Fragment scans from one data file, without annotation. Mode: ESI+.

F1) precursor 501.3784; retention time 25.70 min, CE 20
* 501.3772 / 999
* 479.6595 / 10
* 449.3394 / 12
* 394.4707 / 9
* 328.3513 / 11
* 311.0309 / 11
* 306.0134 / 11
* 254.8739 / 10
* 253.8001 / 10
* 211.0885 / 11
* 162.1980 / 6
* 158.1211 / 10
* 118.0482 / 12
* 90.9766 / 11
* 71.9514 / 6

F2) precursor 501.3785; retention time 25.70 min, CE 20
* 501.3771 / 999
* 481.6960 / 51
* 346.3870 / 45
* 312.3339 / 53
* 306.2845 / 41
* 260.2579 / 46
* 212.9232 / 43
* 209.9861 / 47
* 192.1224 / 48
* 146.0138 / 46
* 129.1120 / 44
* 110.0419 / 27
* 109.9938 / 48
* 68.0878 / 45

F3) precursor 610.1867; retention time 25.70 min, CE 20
* 610.1847 / 45
* 415.0374 / 74
* 373.0812 / 61
* 355.0705 / 999
* 311.2952 / 443
* 299.0618 / 169
* 283.2641 / 66
* 281.0509 / 48
* 239.0955 / 123
* 221.0846 / 109

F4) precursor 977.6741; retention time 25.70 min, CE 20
* 977.6717 / 999
* 910.5413 / 13
* 909.5398 / 68
* 308.9678 / 21
* 286.9859 / 33
* 283.2590 / 53
* 229.2017 / 15
* 228.1991 / 27
* 227.1958 / 32
* 226.9465 / 8
* 177.1070 / 7
* 133.0808 / 26
* 114.0610 / 39
* 89.0541 / 16
* 87.0384 / 18

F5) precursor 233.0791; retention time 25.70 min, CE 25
* 233.0800 / 999
* 224.9222 / 66
* 212.9218 / 116
* 207.0547 / 191
* 195.9091 / 75
* 194.9115 / 193
* 189.0439 / 172
* 176.9011 / 56
* 169.9875 / 39
* 166.9078 / 30
* 163.0282 / 294
* 151.0328 / 41
* 150.9215 / 43
* 148.8417 / 40
* 145.0175 / 92
* 142.0174 / 41
* 119.0017 / 134
* 116.9721 / 50
* 100.9913 / 61
* 84.9600 / 270
* 56.9649 / 102

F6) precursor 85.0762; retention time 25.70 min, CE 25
* 85.0762 / 999
* 56.0497 / 16

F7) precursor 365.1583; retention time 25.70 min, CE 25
* 365.1580 / 999
* 321.1227 / 54
* 279.2918 / 36
* 234.8212 / 23
* 233.0701 / 53
* 214.8241 / 35
* 189.9413 / 34
* 188.8815 / 36
* 150.9554 / 20
* 115.9993 / 25
* 112.9198 / 38
* 90.9768 / 58
* 80.9480 / 97

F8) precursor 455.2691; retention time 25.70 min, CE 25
* 455.2688 / 104
* 338.1642 / 140
* 336.2858 / 48
* 333.1591 / 433
* 329.9783 / 42
* 323.8255 / 51
* 315.1485 / 999
* 297.1386 / 179
* 292.1347 / 60
* 269.9115 / 47
* 251.8991 / 46
* 215.1541 / 42
* 203.0231 / 77
* 183.1361 / 46
* 107.9668 / 62
* 90.9769 / 99
* 80.9851 / 44
* 80.9480 / 69
* 76.0157 / 45

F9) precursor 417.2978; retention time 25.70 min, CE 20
* 417.2977 / 999
* 400.2955 / 16
* 393.1782 / 16
* 366.7741 / 10
* 304.9512 / 18
* 284.2940 / 13
* 268.0001 / 26
* 252.1584 / 18
* 230.9937 / 21
* 228.9980 / 68
* 225.7594 / 10
* 198.9493 / 16
* 153.1327 / 10
* 63.9268 / 18
* 58.0344 / 10

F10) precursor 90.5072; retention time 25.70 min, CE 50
* 74.9377 / 77
* 57.9349 / 999

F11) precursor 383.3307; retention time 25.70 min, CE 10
* 383.3311 / 999
* 361.0260 / 44
* 360.0288 / 73
* 359.0290 / 6
* 343.0155 / 15
* 342.0180 / 25

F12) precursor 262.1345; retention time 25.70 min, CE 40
* 262.1345 / 999
* 111.1271 / 23
* 84.9599 / 35
* 71.0713 / 21
* 54.0477 / 23
* 54.0039 / 12

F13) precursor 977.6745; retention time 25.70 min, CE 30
* 977.6726 / 999
* 909.5386 / 17
* 695.4823 / 16
* 401.2264 / 22
* 377.2261 / 17
* 375.2103 / 14
* 308.9677 / 14
* 304.9971 / 16
* 287.9895 / 25
* 286.9860 / 339
* 283.2591 / 64
* 229.2020 / 29
* 228.1991 / 50
* 227.1959 / 58
* 226.9465 / 18
* 114.0608 / 38
* 89.0542 / 25
* 87.0386 / 20

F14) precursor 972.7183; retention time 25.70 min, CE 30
* 227.1959 / 999

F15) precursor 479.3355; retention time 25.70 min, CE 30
* 479.3351 / 999
* 434.2749 / 31
* 426.1022 / 29
* 399.1633 / 31
* 333.0615 / 29
* 286.3092 / 30
* 276.9844 / 29
* 196.0519 / 38
* 146.0844 / 20
* 115.1146 / 31
* 107.9667 / 35
* 90.9765 / 31
* 85.9739 / 30
* 82.9450 / 27
* 80.9479 / 73
* 52.0536 / 29

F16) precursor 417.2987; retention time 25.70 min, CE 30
* 417.2977 / 999
* 286.8181 / 45
* 281.2481 / 44
* 279.8101 / 47
* 261.0906 / 41
* 230.9933 / 83
* 228.9982 / 136
* 225.9656 / 42
* 224.0296 / 45
* 184.8889 / 97
* 168.7898 / 30
* 105.8461 / 43
* 104.9352 / 41
* 94.0855 / 43
* 80.9478 / 72

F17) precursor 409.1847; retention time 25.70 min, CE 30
* 409.1836 / 999
* 334.8129 / 47
* 299.3162 / 42
* 298.6725 / 32
* 293.1258 / 40
* 290.0147 / 25
* 288.6935 / 38
* 264.2192 / 34
* 221.0766 / 35
* 191.8604 / 37
* 111.9998 / 48
* 107.9671 / 62
* 90.9768 / 106
* 80.9482 / 188

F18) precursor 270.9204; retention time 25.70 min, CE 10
* 270.9199 / 157
* 265.9147 / 426
* 247.9041 / 999
* 229.9468 / 56
* 229.8936 / 354
* 224.9413 / 82
* 206.9297 / 203
* 188.9189 / 92

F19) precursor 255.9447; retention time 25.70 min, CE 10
* 255.9448 / 167
* 250.9394 / 999
* 239.1495 / 411
* 232.9288 / 399
* 214.9182 / 110

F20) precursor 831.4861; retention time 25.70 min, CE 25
* 831.4855 / 999
* 415.0357 / 67
* 359.0274 / 113
* 355.0690 / 560
* 312.2971 / 46
* 311.2937 / 218
* 299.0608 / 235
* 285.0084 / 72
* 283.2620 / 90
* 283.0179 / 126
* 281.0501 / 101
* 239.0939 / 148
* 225.0417 / 73
* 221.0833 / 168
* 184.0723 / 165
* 167.0541 / 59
* 149.0436 / 98
* 133.0846 / 78
* 89.0584 / 109
* 73.0455 / 46

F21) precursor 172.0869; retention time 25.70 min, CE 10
* 172.0870 / 999
* 148.9771 / 6
* 131.9298 / 6
* 130.0499 / 12

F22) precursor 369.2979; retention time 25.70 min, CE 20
* 369.2977 / 999
* 220.9346 / 6
* 90.9767 / 7

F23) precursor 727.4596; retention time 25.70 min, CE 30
* 642.3540 / 999
* 361.2319 / 421
* 359.2164 / 199
* 227.1970 / 512
* 89.0555 / 485

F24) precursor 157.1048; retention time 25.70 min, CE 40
* 157.1048 / 122
* 133.9746 / 45
* 116.9719 / 108
* 115.9642 / 507
* 110.9588 / 118
* 98.0600 / 44
* 92.9482 / 999
* 74.9377 / 863
* 57.9349 / 127

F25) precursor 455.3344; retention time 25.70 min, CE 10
* 455.3350 / 999
* 415.1523 / 385
* 315.1799 / 113
* 306.8946 / 43
* 142.9379 / 21

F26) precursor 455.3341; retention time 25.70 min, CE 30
* 455.3341 / 999
* 165.0903 / 19
* 142.9381 / 354
* 133.0851 / 22
* 121.0641 / 37
* 95.0849 / 19
* 90.9759 / 36
* 89.0591 / 47
* 71.0848 / 23
* 57.0693 / 18

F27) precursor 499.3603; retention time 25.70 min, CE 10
* 499.3605 / 999
* 362.9254 / 6
* 359.2056 / 19
* 226.9502 / 15

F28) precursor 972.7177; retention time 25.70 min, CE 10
* 972.7184 / 999
* 359.2755 / 17
* 227.1959 / 201

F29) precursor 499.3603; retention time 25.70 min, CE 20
* 499.3602 / 999
* 359.2054 / 9
* 226.9499 / 29
* 165.0890 / 5
* 133.0838 / 9
* 89.0574 / 7

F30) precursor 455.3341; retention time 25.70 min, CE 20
* 455.3345 / 999
* 415.1522 / 217
* 315.1798 / 53
* 209.1166 / 17
* 165.0901 / 32
* 142.9381 / 408
* 133.0853 / 51
* 121.0642 / 28
* 90.9760 / 29
* 89.0591 / 61
* 87.0434 / 18

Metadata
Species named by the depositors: Homo sapiens
Study: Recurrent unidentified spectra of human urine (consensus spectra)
